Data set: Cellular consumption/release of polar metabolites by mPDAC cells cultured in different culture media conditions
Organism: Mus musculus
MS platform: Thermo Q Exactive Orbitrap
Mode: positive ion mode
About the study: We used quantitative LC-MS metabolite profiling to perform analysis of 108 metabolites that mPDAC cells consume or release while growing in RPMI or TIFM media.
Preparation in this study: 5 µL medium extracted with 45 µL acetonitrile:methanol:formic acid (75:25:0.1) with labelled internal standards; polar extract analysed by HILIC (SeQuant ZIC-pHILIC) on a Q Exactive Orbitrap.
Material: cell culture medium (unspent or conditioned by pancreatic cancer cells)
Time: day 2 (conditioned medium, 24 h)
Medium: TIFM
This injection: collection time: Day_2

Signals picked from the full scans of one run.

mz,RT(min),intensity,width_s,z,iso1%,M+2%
638.336,3.53,1.5e5,7,-,-,-
79.115,3.53,1.5e5,8,-,-,-
314.181,3.53,1.5e5,8,-,-,-
119.329,3.53,1.5e5,7,-,-,-
274.202,3.53,1.4e5,11,-,-,-
287.221,3.53,1.4e5,8,-,-,-
187.061,3.53,1.4e5,7,-,-,-
86.420,3.53,1.2e5,10,-,-,-
74.230,3.53,1.1e5,7,-,-,-
231.124,3.53,1.1e5,11,-,-,-
176.038,3.55,7.9e5,8,-,-,-
170.093,3.55,5.1e5,10,-,-,-
159.499,3.55,4.6e5,5,-,-,-
161.093,3.55,4.2e5,16,-,-,-
246.157,3.55,3.7e5,7,-,-,-
523.460,3.55,2.7e5,7,-,-,-
662.500,3.55,2.7e5,8,-,-,-
159.439,3.55,2.6e5,8,-,-,-
424.007,3.55,2.6e5,8,-,-,-
235.120,3.55,2.6e5,8,-,-,-
204.124,3.55,2.5e5,13,-,-,-
294.448,3.55,2.4e5,7,-,-,-
159.556,3.55,2.3e5,11,-,-,-
246.171,3.55,2.2e5,7,-,-,-
192.272,3.55,2.2e5,6,-,-,-
144.157,3.55,2.1e5,10,-,-,-
146.713,3.55,2.1e5,8,-,-,-
174.117,3.55,2.1e5,8,-,-,-
128.710,3.55,2.0e5,7,-,-,-
586.862,3.55,2.0e5,7,-,-,-
230.141,3.55,2.0e5,43,-,-,-
395.815,3.55,1.9e5,7,-,-,-
162.562,3.55,1.9e5,8,-,-,-
133.074,3.55,1.8e5,8,-,-,-
115.618,3.55,1.7e5,6,-,-,-
109.809,3.55,1.7e5,7,-,-,-
211.110,3.55,1.7e5,5,-,-,-
86.032,3.55,1.6e5,5,-,-,-
264.962,3.55,1.5e5,10,-,-,-
232.648,3.55,1.5e5,10,-,-,-
98.002,3.55,1.5e5,8,-,-,-
173.116,3.55,1.4e5,12,-,-,-
107.608,3.55,1.4e5,8,-,-,-
88.776,3.55,1.3e5,6,-,-,-
191.092,3.55,1.3e5,14,-,-,-
96.045,3.55,1.2e5,13,-,-,-
97.533,3.55,1.2e5,8,-,-,-
82.647,3.55,1.1e5,8,-,-,-
123.064,3.57,9.5e5,6,-,-,-
167.093,3.57,8.9e5,8,-,-,-
89.071,3.57,2.0e5,7,-,-,-
753.779,3.57,1.7e5,10,-,-,-
469.810,3.57,1.7e5,10,-,-,-
197.556,3.57,1.4e5,7,-,-,-
74.852,3.57,1.1e5,7,-,-,-
166.109,3.59,2.2e5,17,-,-,-
190.050,3.61,9.2e5,10,1,14,-
195.067,3.61,1.8e5,7,-,-,-
654.333,3.61,1.4e5,17,-,-,-
144.066,3.61,1.1e5,16,-,-,-
174.113,3.61,7.0e4,8,-,-,-
233.915,3.63,4.9e5,11,-,-,-
822.687,3.63,1.4e5,14,-,-,-
166.087,3.63,1.4e5,6,-,-,-
228.269,3.63,9.8e4,18,-,-,-
250.989,3.63,8.3e4,13,-,-,-
235.914,3.65,4.1e5,11,-,-,-
103.956,3.65,3.1e5,14,-,-,-
173.137,3.65,1.1e5,87,-,-,-
368.426,3.65,8.8e4,46,-,-,-
392.289,3.65,8.6e4,36,-,-,-
796.679,3.65,7.8e4,6,-,-,-
570.458,3.65,6.9e4,10,-,-,-
189.149,3.65,6.8e4,87,-,-,-
174.149,3.65,5.7e4,24,-,-,-
180.102,3.65,5.5e4,82,-,-,-
148.097,3.67,1.9e5,13,-,-,-
136.062,3.67,1.1e5,17,-,-,-
209.123,3.67,1.0e5,10,-,-,-
174.105,3.67,8.3e4,11,-,-,-
108.069,3.67,6.5e4,84,-,-,-
376.343,3.67,5.8e4,16,-,-,-
167.101,3.67,5.1e4,11,-,-,-
332.150,3.67,5.0e4,81,-,-,-
183.113,3.67,4.4e4,10,-,-,-
154.087,3.67,4.2e4,63,-,-,-
134.082,3.69,2.0e5,11,-,-,-
416.216,3.69,1.0e5,42,-,-,-
149.083,3.69,8.6e4,8,-,-,-
183.042,3.69,8.1e4,10,-,-,-
281.150,3.71,9.0e5,13,1,15,-
157.098,3.71,2.2e5,23,-,-,-
247.167,3.71,6.1e4,11,-,-,-
234.919,3.71,5.5e4,16,-,-,-
220.109,3.71,4.5e4,6,-,-,-
171.121,3.73,4.5e4,23,-,-,-
163.043,3.73,4.0e4,10,-,-,-
234.186,3.73,3.8e4,44,-,-,-
299.082,3.75,7.2e4,12,-,-,-
227.140,3.75,4.3e4,63,-,-,-
137.108,3.75,3.9e4,15,-,-,-
205.065,3.77,2.7e5,12,1,16,-
188.129,3.77,2.2e5,15,-,-,-
209.093,3.77,1.3e5,17,-,-,-
271.275,3.77,5.4e4,19,-,-,-
239.150,3.77,5.0e4,15,-,-,-
638.013,3.77,3.9e4,10,-,-,-
144.977,3.77,3.9e4,10,-,-,-
284.198,3.77,3.8e4,49,-,-,-
270.156,3.79,2.6e5,11,1,16,-
146.102,3.79,1.8e5,10,-,-,-
170.118,3.79,1.5e5,13,-,-,-
253.129,3.79,1.2e5,11,-,-,-
148.043,3.81,4.9e5,11,1,5,-
147.077,3.81,9.4e4,24,-,-,-
147.095,3.81,5.4e4,12,-,-,-
342.172,3.81,4.2e4,15,-,-,-
155.092,3.81,3.8e4,10,-,-,-
252.110,3.83,1.3e5,15,-,-,-
151.053,3.83,9.0e4,11,-,-,-
203.140,3.83,5.3e4,24,-,-,-
200.092,3.85,1.3e5,11,-,-,-
169.098,3.85,3.7e4,76,-,-,-
217.065,3.87,3.9e4,13,-,-,-
282.192,3.89,1.2e5,27,-,-,-
190.072,3.89,5.5e4,13,-,-,-
212.170,3.89,4.1e4,17,-,-,-
207.107,3.91,1.3e5,17,-,-,-
226.076,3.91,3.9e4,13,-,-,-
133.107,3.93,9.3e4,12,-,-,-
224.134,3.93,5.7e4,15,-,-,-
244.168,3.96,1.0e5,15,-,-,-
159.086,3.96,8.5e4,12,-,-,-
187.112,3.96,7.1e4,12,-,-,-
380.088,3.96,4.9e4,16,-,-,-
325.228,3.96,4.6e4,42,-,-,-
180.124,3.98,1.1e5,19,-,-,-
224.092,4.00,4.0e4,26,-,-,-
233.093,4.04,5.7e4,17,-,-,-
215.049,4.06,7.6e4,12,-,-,-
147.087,4.06,6.0e4,13,-,-,-
160.097,4.08,2.8e5,18,-,-,-
152.071,4.08,2.5e5,15,-,-,-
247.075,4.08,1.1e5,15,-,-,-
245.069,4.08,1.1e5,15,-,-,-
221.142,4.08,6.2e4,35,-,-,-
139.018,4.08,4.4e4,61,-,-,-
194.103,4.10,8.4e4,16,-,-,-
144.928,4.10,4.0e4,33,-,-,-
290.117,4.12,2.1e5,16,-,-,-
134.060,4.12,5.8e4,15,-,-,-
318.196,4.12,3.8e4,21,-,-,-
137.046,4.14,1.5e5,15,-,-,-
163.090,4.14,8.5e4,21,-,-,-
236.059,4.14,5.1e4,12,-,-,-
239.150,4.14,4.3e4,7,-,-,-
126.066,4.14,4.3e4,12,-,-,-
121.040,4.16,3.1e5,12,-,-,-
128.082,4.16,7.7e4,16,-,-,-
192.135,4.16,7.0e4,15,-,-,-
168.947,4.16,4.0e4,41,-,-,-
283.105,4.18,7.4e4,17,-,-,-
195.077,4.18,6.0e4,9,-,-,-
119.072,4.20,1.2e5,26,-,-,-
158.082,4.20,7.0e4,58,-,-,-
258.147,4.20,4.8e4,13,-,-,-
168.150,4.22,7.5e4,74,-,-,-
240.192,4.22,7.3e4,24,-,-,-
205.091,4.22,7.2e4,16,-,-,-
280.119,4.22,6.8e4,16,-,-,-
298.129,4.24,2.8e5,18,1,20,-
200.238,4.24,4.3e4,42,-,-,-
224.133,4.24,3.8e4,11,-,-,-
176.093,4.26,9.5e4,18,-,-,-
168.066,4.26,6.8e4,15,-,-,-
165.105,4.28,1.8e5,13,-,-,-
104.067,4.28,5.6e4,38,-,-,-
229.155,4.28,5.5e4,28,-,-,-
191.104,4.30,5.5e4,18,-,-,-
312.131,4.30,4.6e4,16,-,-,-
226.108,4.30,4.3e4,58,-,-,-
413.267,4.30,4.1e4,66,-,-,-
124.040,4.32,1.3e5,12,-,-,-
245.125,4.32,1.0e5,15,-,-,-
198.113,4.32,7.3e4,84,-,-,-
405.201,4.32,6.4e4,80,-,-,-
198.026,4.32,6.2e4,12,-,-,-
217.098,4.32,5.2e4,13,-,-,-
316.189,4.32,4.4e4,35,-,-,-
261.122,4.34,6.3e5,59,1,18,-
188.201,4.34,2.6e5,30,1,15,-
212.106,4.34,8.2e4,12,-,-,-
212.105,4.34,8.0e4,12,-,-,-
381.298,4.34,7.5e4,17,-,-,-
315.159,4.34,7.4e4,15,-,-,-
195.116,4.34,7.1e4,16,-,-,-
247.124,4.34,6.6e4,13,-,-,-
135.017,4.34,4.5e4,6,-,-,-
105.043,4.36,7.9e5,85,-,-,-
226.129,4.36,5.6e5,15,1,10,-
113.035,4.36,3.1e5,11,-,-,-
302.148,4.36,1.3e5,34,-,-,-
145.098,4.36,1.1e5,86,-,-,-
77.070,4.36,9.6e4,15,-,-,-
168.069,4.36,9.6e4,34,-,-,-
136.043,4.36,8.6e4,49,-,-,-
154.062,4.36,7.2e4,11,-,-,-
353.267,4.36,6.5e4,21,-,-,-
212.087,4.36,6.2e4,15,-,-,-
74.060,4.36,4.8e4,32,-,-,-
209.103,4.38,4.9e5,16,1,9,-
219.080,4.38,2.4e5,15,-,-,-
156.999,4.38,1.0e5,15,-,-,-
216.067,4.38,1.0e5,10,-,-,-
212.085,4.38,9.0e4,18,-,-,-
160.043,4.38,8.4e4,17,-,-,-
147.081,4.38,7.3e4,34,-,-,-
178.054,4.38,6.7e4,29,-,-,-
360.324,4.38,5.2e4,38,-,-,-
250.052,4.38,5.1e4,10,-,-,-
277.096,4.38,4.5e4,62,-,-,-
129.139,4.38,3.9e4,49,-,-,-
193.095,4.38,3.8e4,29,-,-,-
275.104,4.40,9.6e4,11,-,-,-
231.085,4.40,7.8e4,16,-,-,-
215.095,4.40,4.2e4,11,-,-,-
197.151,4.40,3.8e4,30,-,-,-
335.159,4.40,3.8e4,57,-,-,-
156.088,4.42,1.9e5,12,-,-,-
189.124,4.42,1.0e5,51,-,-,-
214.100,4.42,8.8e4,16,-,-,-
319.052,4.42,8.4e4,10,-,-,-
195.088,4.42,6.8e4,34,-,-,-
104.075,4.42,5.7e4,27,-,-,-
424.007,4.42,4.1e4,16,-,-,-
219.135,4.44,2.0e5,16,-,-,-
186.088,4.44,1.1e5,63,-,-,-
237.137,4.44,1.0e5,17,-,-,-
216.160,4.44,8.6e4,29,-,-,-
494.212,4.44,7.7e4,15,-,-,-
159.501,4.44,5.5e4,23,-,-,-
638.019,4.44,4.8e4,34,-,-,-
218.212,4.44,3.9e4,29,-,-,-
234.134,4.44,3.9e4,69,-,-,-
276.145,4.44,3.8e4,74,-,-,-
206.082,4.46,2.2e5,13,-,-,-
207.025,4.46,1.7e5,16,-,-,-
133.064,4.46,4.3e4,66,-,-,-
370.234,4.46,4.2e4,23,-,-,-
205.074,4.48,8.8e4,17,-,-,-
232.130,4.48,4.7e4,19,-,-,-
387.097,4.50,2.4e5,17,-,-,-
386.101,4.50,7.8e4,16,-,-,-
281.116,4.50,6.3e4,16,-,-,-
465.075,4.50,5.3e4,15,-,-,-
277.135,4.50,4.2e4,19,-,-,-
328.131,4.52,1.4e5,17,-,-,-
130.066,4.52,1.0e5,16,-,-,-
163.098,4.52,8.1e4,18,-,-,-
198.135,4.52,5.1e4,25,-,-,-
243.135,4.52,4.6e4,24,-,-,-
181.109,4.54,7.4e5,13,-,-,-
282.127,4.54,7.2e5,15,-,-,-
278.138,4.54,4.9e5,17,-,-,-
268.105,4.54,4.6e5,16,1,13,-
281.202,4.54,1.1e5,21,-,-,-
70.780,4.54,8.4e4,15,-,-,-
145.061,4.54,6.3e4,15,-,-,-
145.067,4.54,5.7e4,15,-,-,-
378.072,4.54,4.7e4,15,-,-,-
309.120,4.54,4.0e4,11,-,-,-
281.123,4.56,5.7e4,17,-,-,-
159.505,4.56,5.4e4,24,-,-,-
167.093,4.56,5.1e4,23,-,-,-
245.195,4.56,4.2e4,24,-,-,-
323.176,4.58,1.1e5,13,-,-,-
246.134,4.58,1.0e5,34,-,-,-
177.124,4.58,9.3e4,19,-,-,-
283.103,4.58,5.3e4,15,-,-,-
188.092,4.58,4.7e4,19,-,-,-
268.151,4.58,4.4e4,19,-,-,-
264.145,4.60,3.6e5,28,1,16,-
269.162,4.60,4.0e4,30,-,-,-
540.448,4.60,3.8e4,78,-,-,-
402.127,4.62,6.2e4,22,-,-,-
257.114,4.62,6.0e4,15,-,-,-
130.062,4.62,4.7e4,39,-,-,-
173.093,4.62,4.1e4,78,-,-,-
251.078,4.64,4.5e4,15,-,-,-
178.108,4.68,1.5e5,19,-,-,-
250.140,4.68,1.1e5,18,-,-,-
229.098,4.68,6.5e4,19,-,-,-
258.109,4.70,1.8e5,18,-,-,-
166.090,4.72,3.2e5,13,-,-,-
282.166,4.72,1.2e5,18,-,-,-
239.150,4.74,5.2e4,30,-,-,-
177.116,4.74,4.5e4,11,-,-,-
185.105,4.74,4.0e4,13,-,-,-
278.212,4.76,3.7e4,18,-,-,-
268.143,4.78,9.1e4,19,-,-,-
70.065,4.78,4.4e4,16,-,-,-
327.125,4.80,9.6e4,16,-,-,-
162.097,4.80,4.5e4,78,-,-,-
97.076,4.80,3.9e4,19,-,-,-
141.073,4.82,1.6e5,8,-,-,-
137.069,4.82,1.1e5,13,-,-,-
119.100,4.82,5.4e4,16,-,-,-
104.075,4.82,5.3e4,16,-,-,-
165.105,4.82,5.1e4,18,-,-,-
326.127,4.82,5.1e4,18,-,-,-
136.062,4.85,9.4e5,15,1,6,-
140.076,4.85,6.2e5,15,-,-,-
324.126,4.85,1.8e5,17,-,-,-
162.106,4.85,1.4e5,12,-,-,-
146.082,4.85,1.1e5,18,-,-,-
164.121,4.85,1.1e5,15,-,-,-
259.191,4.85,7.0e4,86,-,-,-
366.374,4.85,4.6e4,18,-,-,-
180.066,4.87,5.8e5,16,1,10,-
142.076,4.87,2.9e5,16,-,-,-
182.106,4.87,1.3e5,15,-,-,-
135.115,4.87,6.0e4,45,-,-,-
158.118,4.87,5.5e4,23,-,-,-
206.123,4.89,2.1e5,17,-,-,-
221.093,4.89,6.5e4,16,-,-,-
173.129,4.89,5.5e4,24,-,-,-
181.140,4.89,5.4e4,11,-,-,-
191.049,4.89,5.1e4,15,-,-,-
196.066,4.89,4.7e4,11,-,-,-
206.176,4.89,3.9e4,7,-,-,-
191.165,4.91,5.7e4,33,-,-,-
104.067,4.91,4.9e4,10,-,-,-
168.947,4.91,4.7e4,25,-,-,-
188.958,4.91,4.4e4,79,-,-,-
179.113,4.93,4.6e4,11,-,-,-
141.095,4.93,3.9e4,12,-,-,-
176.038,4.93,3.7e4,7,-,-,-
134.027,4.95,6.8e5,13,-,-,-
638.023,4.95,4.8e4,10,-,-,-
161.097,4.97,8.7e4,46,-,-,-
258.171,4.97,7.8e4,17,-,-,-
334.999,4.97,4.6e4,8,-,-,-
244.141,4.99,5.2e4,14,-,-,-
344.229,4.99,4.5e4,80,-,-,-
149.060,4.99,4.4e4,61,-,-,-
137.038,4.99,4.2e4,10,-,-,-
210.134,5.01,2.6e5,11,-,-,-
354.337,5.01,1.0e5,65,-,-,-
133.064,5.01,5.3e4,11,-,-,-
128.954,5.03,3.6e5,54,-,-,-
700.628,5.03,1.2e5,94,-,-,-
134.118,5.03,1.0e5,6,-,-,-
158.093,5.03,8.4e4,11,-,-,-
107.608,5.03,6.0e4,5,-,-,-
184.134,5.03,4.1e4,11,-,-,-
114.097,5.05,1.7e5,12,-,-,-
209.154,5.05,6.5e4,7,-,-,-
354.285,5.05,5.1e4,12,-,-,-
86.071,5.07,9.1e5,6,-,-,-
114.057,5.07,5.3e5,13,-,-,-
324.244,5.07,1.8e5,71,-,-,-
114.047,5.07,1.7e5,17,-,-,-
394.353,5.07,1.4e5,28,-,-,-
424.364,5.07,8.2e4,10,-,-,-
114.075,5.09,4.7e5,18,-,-,-
159.510,5.09,2.5e5,15,-,-,-
115.123,5.09,1.4e5,26,-,-,-
229.200,5.09,1.3e5,16,-,-,-
86.097,5.09,1.2e5,30,-,-,-
85.051,5.09,1.2e5,13,-,-,-
586.862,5.09,9.6e4,6,-,-,-
300.202,5.09,8.8e4,10,-,-,-
85.205,5.09,7.8e4,13,-,-,-
117.081,5.11,5.7e5,7,-,-,-
114.084,5.11,5.2e5,11,-,-,-
114.058,5.11,5.0e5,17,-,-,-
237.197,5.11,4.2e5,189,-,-,-
159.507,5.11,3.2e5,14,-,-,-
274.275,5.11,2.9e5,44,-,-,-
452.405,5.11,2.4e5,18,-,-,-
188.445,5.11,2.0e5,12,-,-,-
865.315,5.11,1.9e5,11,-,-,-
92.482,5.11,1.4e5,17,-,-,-
384.582,5.11,1.1e5,10,-,-,-
172.097,5.11,1.1e5,88,-,-,-
104.427,5.11,1.0e5,14,-,-,-
99.431,5.11,8.9e4,18,-,-,-
74.097,5.13,9.4e5,221,-,-,-
155.093,5.13,7.9e5,15,-,-,-
117.089,5.13,4.5e5,13,-,-,-
116.079,5.13,3.5e5,14,-,-,-
249.108,5.13,2.0e5,12,-,-,-
662.502,5.13,1.8e5,16,-,-,-
753.793,5.13,1.7e5,14,-,-,-
528.272,5.13,1.6e5,15,-,-,-
232.649,5.13,1.5e5,14,-,-,-
217.119,5.13,1.4e5,17,-,-,-
290.270,5.13,1.4e5,33,-,-,-
197.556,5.13,1.3e5,14,-,-,-
221.040,5.13,1.3e5,18,-,-,-
